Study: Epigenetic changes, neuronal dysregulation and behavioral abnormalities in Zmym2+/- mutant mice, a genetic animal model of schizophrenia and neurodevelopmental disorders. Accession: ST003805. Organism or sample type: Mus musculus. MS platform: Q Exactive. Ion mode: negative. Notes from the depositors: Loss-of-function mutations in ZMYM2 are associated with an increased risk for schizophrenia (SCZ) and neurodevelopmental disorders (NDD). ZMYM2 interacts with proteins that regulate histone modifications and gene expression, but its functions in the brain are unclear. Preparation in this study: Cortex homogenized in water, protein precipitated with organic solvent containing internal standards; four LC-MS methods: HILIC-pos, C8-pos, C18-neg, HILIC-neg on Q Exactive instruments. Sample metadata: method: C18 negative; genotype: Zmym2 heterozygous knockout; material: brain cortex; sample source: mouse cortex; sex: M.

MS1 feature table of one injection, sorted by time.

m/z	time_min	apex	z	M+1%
98.956	5.12	7.9e5	-	-
88.988	5.13	1.0e6	-	-
89.024	5.13	2.2e6	-	-
87.925	5.15	5.4e5	-	-
122.976	5.16	7.6e5	-	-
103.920	5.16	4.8e5	-	-
146.962	5.16	3.8e5	-	-
117.929	5.17	4.8e5	-	-
146.962	5.19	3.9e5	-	-
98.956	5.20	8.0e5	-	-
87.925	5.20	5.5e5	-	-
163.986	5.20	4.3e5	-	-
138.970	5.20	3.7e5	-	-
112.986	5.21	1.1e6	-	-
88.988	5.23	1.0e6	-	-
72.993	5.23	3.7e5	-	-
146.962	5.23	3.4e5	-	-
98.956	5.25	7.4e5	-	-
112.986	5.25	9.8e5	-	-
112.986	5.26	1.1e6	-	-
122.976	5.26	7.7e5	-	-
146.962	5.26	4.0e5	-	-
112.986	5.28	1.1e6	-	-
98.956	5.28	8.6e5	-	-
138.970	5.29	3.9e5	-	-
146.962	5.33	3.7e5	-	-
103.920	5.34	4.6e5	-	-
112.986	5.35	1.1e6	-	-
122.976	5.35	7.4e5	-	-
103.920	5.37	4.4e5	-	-
98.956	5.39	8.4e5	-	-
174.956	5.39	2.0e6	-	-
122.976	5.39	8.7e5	-	-
146.962	5.40	3.8e5	-	-
146.962	5.42	3.9e5	-	-
88.988	5.42	1.1e6	1	3
140.986	5.42	7.7e5	-	-
87.925	5.42	6.0e5	-	-
122.976	5.43	7.4e5	-	-
146.962	5.46	3.5e5	-	-
